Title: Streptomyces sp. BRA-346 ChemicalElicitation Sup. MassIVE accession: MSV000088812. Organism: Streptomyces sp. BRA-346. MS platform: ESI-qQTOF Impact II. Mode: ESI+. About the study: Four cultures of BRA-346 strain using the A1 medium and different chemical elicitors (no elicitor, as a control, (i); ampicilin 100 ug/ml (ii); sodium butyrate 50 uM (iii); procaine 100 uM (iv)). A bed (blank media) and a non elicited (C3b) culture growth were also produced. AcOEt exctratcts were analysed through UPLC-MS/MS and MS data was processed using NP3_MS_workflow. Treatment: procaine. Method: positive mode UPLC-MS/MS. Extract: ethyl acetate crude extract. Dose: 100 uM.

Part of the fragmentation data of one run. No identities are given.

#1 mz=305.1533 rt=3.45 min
(227.1392 999); (79.0216 117); (86.0604 106)
(228.1424 86); (114.0552 41); (86.0965 35)
(114.0911 34)

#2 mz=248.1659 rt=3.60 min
(248.1653 999); (186.9284 154); (230.1550 138)
(172.1119 131); (184.1145 102); (186.1295 98)
(200.1428 81); (185.1227 55); (168.9162 51)
(188.9256 47); (155.8916 41); (90.9027 38)
(130.0674 38)

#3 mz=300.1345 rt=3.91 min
(255.1135 999); (182.0842 788); (300.1339 664)
(209.1079 397); (283.1076 356); (195.0918 298)
(181.0760 267); (256.1155 71); (183.0898 67)
(284.1102 49); (154.0657 47); (237.1012 46)
(223.9443 39); (207.0930 38); (225.1011 36)
(86.0963 36)

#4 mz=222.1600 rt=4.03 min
(163.1231 999); (222.1595 250); (122.0839 139)
(164.1263 73); (121.0758 61); (139.0859 33)
(133.0753 32)

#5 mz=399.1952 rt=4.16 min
(282.0793 999); (120.0450 871); (100.1125 862)
(399.1954 386); (164.0709 136); (283.0833 99)
(326.1062 84); (101.1166 45); (72.0812 44)
(121.0485 42)

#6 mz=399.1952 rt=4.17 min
(282.0790 999); (120.0448 871); (100.1124 788)
(399.1953 372); (164.0706 141); (283.0823 108)
(326.1059 92); (121.0483 51); (101.1158 38)
(72.0806 30)

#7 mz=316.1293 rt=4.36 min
(195.0760 999); (125.0706 687); (146.0603 107)
(153.0643 102); (132.0459 77); (211.1397 55)
(70.0652 52)

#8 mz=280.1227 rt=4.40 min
(196.0653 999); (280.1229 730); (148.0622 230)
(164.0151 84); (262.1111 71); (179.0390 70)
(197.0680 56); (123.0676 42)

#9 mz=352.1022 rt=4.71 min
(130.0657 999); (244.0569 935); (144.0467 97)
(157.0761 90); (245.0580 85); (289.0355 80)
(199.0887 55); (273.9286 54); (171.0917 51)
(246.0536 45); (307.0378 44); (291.9381 43)
(117.0562 37); (168.9273 37); (103.0548 34)

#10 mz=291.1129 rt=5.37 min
(291.1135 999); (217.0904 133); (274.0852 72)
(191.0851 54); (218.0971 50); (246.0918 48)
(273.0760 38); (202.0693 37); (257.0769 30)
(190.0802 30); (218.0731 30); (275.0939 29)
(219.0972 26)

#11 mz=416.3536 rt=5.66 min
(416.3531 999); (98.0968 114)

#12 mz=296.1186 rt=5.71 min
(212.0599 999); (278.1042 181); (296.1186 166)
(105.0346 97); (164.0574 69); (96.0569 54)
(180.0090 46)

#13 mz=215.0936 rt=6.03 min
(215.0928 999); (172.0864 214); (91.0552 150)
(116.0515 144); (103.0540 71); (146.0077 67)
(105.0447 64); (116.0060 55); (190.0957 55)
(95.0094 44)

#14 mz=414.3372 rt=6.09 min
(414.3360 999); (98.0965 101); (99.1011 26)
(100.1142 14); (120.0455 12)

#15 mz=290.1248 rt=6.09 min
(290.1240 999); (234.0607 160); (271.1442 158)
(119.0163 57); (86.9904 51); (178.0005 46)
(211.1450 43); (120.0459 30); (173.0719 27)
(119.0350 26); (160.0668 24); (272.1481 23)

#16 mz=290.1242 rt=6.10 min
(290.1245 999); (271.1440 140); (234.0621 112)
(119.0173 50); (177.9986 44); (272.1511 42)
(86.9910 38); (211.1422 33); (173.0735 32)
(160.0632 21); (58.9956 20); (79.0227 19)

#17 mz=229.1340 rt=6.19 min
(229.1332 999); (107.0493 523); (122.0841 520)
(121.0755 270); (123.0916 253); (105.0457 116)
(111.0486 44)

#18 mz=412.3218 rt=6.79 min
(412.3214 999); (98.0968 102)

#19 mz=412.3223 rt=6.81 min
(412.3209 999); (98.0974 233)

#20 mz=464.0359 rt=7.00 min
(404.0319 999); (134.9568 447); (386.0210 298)
(152.9671 276); (322.0590 183); (262.0912 140)
(116.0531 129); (280.1029 112); (405.0349 109)
(403.0342 100); (168.9622 88); (180.0479 87)
(170.0269 71); (406.0282 57); (172.1159 47)
(57.0701 44); (133.9605 40); (150.9509 37)
(388.0205 37); (151.9711 35)

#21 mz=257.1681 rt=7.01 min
(257.1685 999); (175.0907 276); (93.0111 237)
(121.0667 84); (55.0544 52); (152.9688 51)
(180.1049 39); (196.9563 39); (234.9421 32)
(91.0575 31); (168.9628 31); (252.9530 30)
(134.9587 29); (176.0910 28)

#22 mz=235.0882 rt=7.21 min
(235.0875 999); (120.0457 219); (100.1117 199)
(206.0836 129); (151.0338 92); (205.0758 77)
(163.0870 64); (116.0495 63); (105.0462 55)
(179.0709 52)

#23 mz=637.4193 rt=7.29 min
(637.4176 999); (520.3038 842); (100.1129 809)
(521.3069 184); (252.0868 111); (502.2915 100)
(120.0459 83); (484.2843 72); (132.0455 71)
(213.1631 67); (101.1158 57); (150.0558 53)
(472.2868 52); (192.0627 42); (503.3015 40)
(172.0991 37); (376.1841 34); (176.0745 33)
(290.1392 31); (196.1309 28); (307.1675 27)

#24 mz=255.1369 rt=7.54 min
(98.9848 999); (143.0114 176); (152.9682 151)
(116.9947 109); (196.9568 98); (134.9569 83)
(178.9465 67); (168.9619 46)

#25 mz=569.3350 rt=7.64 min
(169.0772 999); (569.3337 995); (132.0679 143)
(109.1016 126); (114.0565 77); (152.1096 76)
(183.0972 76); (120.0454 74); (84.0801 73)
(186.1519 71); (551.3285 68); (241.1025 64)
(196.1319 62); (168.0678 55); (309.1649 48)

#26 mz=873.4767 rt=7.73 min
(437.2422 999); (419.2318 966); (401.2212 559)
(439.2402 281); (421.2294 274); (438.2454 206)
(420.2348 191); (168.0430 190); (196.1337 182)
(403.2189 161); (224.1053 154); (214.1442 146)
(402.2244 115); (213.1604 52); (170.0400 35)
(275.1162 34); (422.2317 33); (440.2436 33)
(293.1269 30)

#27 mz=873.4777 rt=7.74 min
(437.2425 999); (419.2321 962); (401.2213 576)
(439.2399 260); (421.2300 229); (168.0430 197)
(438.2462 187); (420.2354 176); (196.1337 158)
(224.1052 152); (403.2190 126); (214.1447 125)
(402.2247 100); (213.1600 57); (170.0402 43)
(440.2434 34)

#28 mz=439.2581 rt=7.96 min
(403.2368 999); (226.1210 406); (405.2347 297)
(404.2408 217); (109.1018 141); (277.1322 97)
(228.1180 94); (421.2472 57); (155.1186 43)
(172.0895 41); (86.0967 39)

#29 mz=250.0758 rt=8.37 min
(91.0553 999); (172.1170 502); (116.0543 491)
(250.0780 240); (57.0712 122); (115.0568 117)
(105.0338 112); (92.0585 85); (193.1033 77)
(202.0813 44); (77.0387 38); (194.1061 38)
(204.0901 37); (173.1220 35); (106.0372 33)

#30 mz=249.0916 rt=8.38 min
(91.0548 999); (172.1174 363); (116.0534 332)
(105.0337 136); (115.0560 93); (202.0776 83)
(193.1017 57); (92.0592 48); (57.0707 38)
(203.0862 32)

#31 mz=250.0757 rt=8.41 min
(172.1159 999); (116.0533 967); (250.0752 699)
(173.1190 74); (57.0709 74); (204.0873 59)
(59.9913 34); (117.0562 32)

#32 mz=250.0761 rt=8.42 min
(172.1165 999); (116.0537 910); (250.0762 767)
(173.1194 94); (204.0888 50); (117.0561 35)
(57.0707 35)

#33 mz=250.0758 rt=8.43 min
(116.0537 999); (172.1166 951); (250.0762 767)
(173.1200 90); (204.0877 71); (57.0706 54)
(117.0579 41); (59.9907 39)

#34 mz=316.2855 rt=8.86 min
(316.2845 999); (256.2645 633); (60.0453 257)
(280.2649 189); (298.2733 124); (81.0704 86)
(95.0863 86); (56.0513 85); (257.2727 64)
(91.0555 57); (55.0554 54); (109.1013 45)
(299.2825 43); (69.0713 38)

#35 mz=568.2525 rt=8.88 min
(167.9942 999); (240.0151 132); (568.2557 103)
(97.0290 103); (132.0680 95); (532.2294 84)
(109.1020 49); (84.0807 48); (135.0795 44)
(93.0706 43); (96.0451 39); (141.0914 39)
(169.9889 37); (550.2405 37); (134.0969 34)
(168.9979 33); (264.0111 32); (152.1071 31)

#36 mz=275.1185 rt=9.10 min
(275.1187 999); (115.0554 474); (187.0865 252)
(169.0754 179); (142.0672 130); (105.0361 120)
(102.0469 116); (197.1205 67); (116.0524 56)
(91.0540 49)

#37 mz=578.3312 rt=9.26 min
(172.1161 999); (116.0536 631); (173.1194 105)
(560.3252 89); (578.3271 82); (542.3071 68)
(213.1409 52); (57.0706 50); (278.1232 39)
(393.2262 34); (206.1030 33); (152.1068 30)

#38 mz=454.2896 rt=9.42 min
(454.2886 999); (312.1157 345); (354.1642 260)
(369.1931 82); (279.1418 81); (270.0724 74)
(229.0423 58); (313.1210 57); (130.1614 49)
(340.1465 44); (355.1734 42); (269.0643 41)
(398.2195 37); (314.1189 36); (370.1876 33)

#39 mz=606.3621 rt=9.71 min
(172.1162 999); (116.0537 622); (588.3510 225)
(606.3615 202); (570.3400 153); (173.1192 71)
(589.3540 60); (206.1038 59); (393.2262 51)
(571.3447 36)

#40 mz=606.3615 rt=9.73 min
(172.1165 999); (116.0537 637); (588.3507 189)
(606.3618 157); (570.3406 134); (173.1197 66)
(589.3537 50); (206.1045 41); (571.3454 35)
(393.2273 35)

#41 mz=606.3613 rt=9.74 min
(172.1161 999); (116.0534 740); (588.3504 102)
(606.3632 91); (173.1182 75); (570.3400 62)
(206.1042 42); (152.1087 36); (393.2256 32)

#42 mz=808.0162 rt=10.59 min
(409.3070 999); (294.2435 492); (266.2483 345)
(365.2809 177); (410.3109 174); (808.0146 100)
(423.3238 69); (295.2470 59); (70.0658 56)
(502.2999 50); (308.2602 38); (267.2512 36)

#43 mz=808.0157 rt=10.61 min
(409.3075 999); (294.2434 495); (266.2484 340)
(410.3107 201); (365.2808 192); (808.0159 176)
(423.3239 76); (295.2473 69); (502.3000 57)
(799.5124 39); (267.2520 38); (70.0657 37)
(799.0125 36); (308.2600 35); (152.0711 31)

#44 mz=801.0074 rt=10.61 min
(409.3064 999); (294.2427 513); (266.2477 343)
(423.3217 225); (410.3094 189); (365.2800 154)
(70.0657 86); (308.2593 76); (801.0074 57)
(295.2476 54); (280.2639 43); (424.3250 37)
(502.2982 35); (267.2521 34); (152.0706 32)

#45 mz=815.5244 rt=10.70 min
(423.3229 999); (308.2592 500); (280.2642 303)
(424.3264 184); (379.2964 170); (815.5244 68)
(70.0656 60); (309.2636 59); (502.2999 41)

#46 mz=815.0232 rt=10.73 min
(423.3229 999); (308.2592 439); (280.2640 312)
(424.3258 224); (379.2962 191); (815.0223 152)
(309.2625 61); (502.2988 60); (89.0602 46)
(133.0870 40); (281.2674 39); (806.0180 37)
(806.5190 35); (70.0662 31)

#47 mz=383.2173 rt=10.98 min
(172.1160 999); (116.0534 386); (173.1175 68)
(57.0697 46); (383.2184 37); (174.1103 33)
(131.0860 32); (145.1020 31)

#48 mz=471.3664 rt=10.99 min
(165.0890 999); (325.2348 688); (181.1201 258)
(167.1044 82); (326.2383 68); (166.0918 59)
(237.1467 34)

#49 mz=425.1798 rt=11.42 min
(236.0602 999); (423.3374 987); (172.1167 375)
(116.0537 272); (238.0554 114); (237.0635 70)
(57.0704 54); (89.0593 30)

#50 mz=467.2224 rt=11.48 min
(204.0884 999); (172.1158 183); (263.1354 117)
(116.0537 117); (205.0922 85); (467.2223 38)
(206.0858 34); (220.0793 34); (57.0700 33)

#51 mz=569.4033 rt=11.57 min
(569.4032 999); (89.0605 104); (371.2294 52)
(133.0871 47); (281.1911 38)

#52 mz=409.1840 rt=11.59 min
(172.1164 999); (116.0538 334); (204.0883 236)
(173.1192 82)

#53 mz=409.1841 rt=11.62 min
(172.1164 999); (116.0537 364); (204.0883 300)
(173.1193 92); (128.1446 31)

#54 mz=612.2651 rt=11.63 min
(172.1163 999); (116.0536 356); (236.0602 237)
(204.0879 201); (173.1192 107); (174.1122 34)

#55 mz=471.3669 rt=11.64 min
(471.3658 999); (116.0533 323); (172.1166 317)
(268.1942 237); (211.1239 103); (57.0698 81)
(269.2046 64); (155.1545 52); (237.2362 32)

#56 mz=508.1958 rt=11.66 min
(341.2084 999); (116.0537 242); (172.1160 226)
(342.2119 141); (303.0989 74); (343.2054 49)

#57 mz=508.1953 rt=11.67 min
(341.2090 999); (116.0536 233); (172.1167 216)
(342.2115 176); (303.0996 66); (343.2069 56)

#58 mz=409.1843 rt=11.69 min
(172.1160 999); (116.0535 285); (204.0880 250)
(173.1195 66)

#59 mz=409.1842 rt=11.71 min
(172.1160 999); (116.0539 283); (204.0880 250)
(57.0704 66); (173.1196 65); (195.1238 44)

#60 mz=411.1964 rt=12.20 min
(206.1001 999); (236.0598 501); (124.0223 311)
(172.1162 188); (207.1031 77); (116.0532 70)
(237.0637 43); (238.0570 31); (173.1189 30)

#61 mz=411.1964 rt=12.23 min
(206.1005 999); (236.0607 586); (124.0226 316)
(172.1157 236); (207.1038 106); (116.0543 91)
(173.1209 44); (237.0643 38); (83.0865 36)

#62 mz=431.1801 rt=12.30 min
(431.1797 999); (415.1481 269); (416.1535 90)
(429.3191 29); (401.1319 24); (417.1557 19)
(418.1581 10); (402.1386 9)

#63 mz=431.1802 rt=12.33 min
(431.1796 999); (415.1476 376); (416.1530 132)
(401.1343 25); (417.1502 14); (429.3215 11)
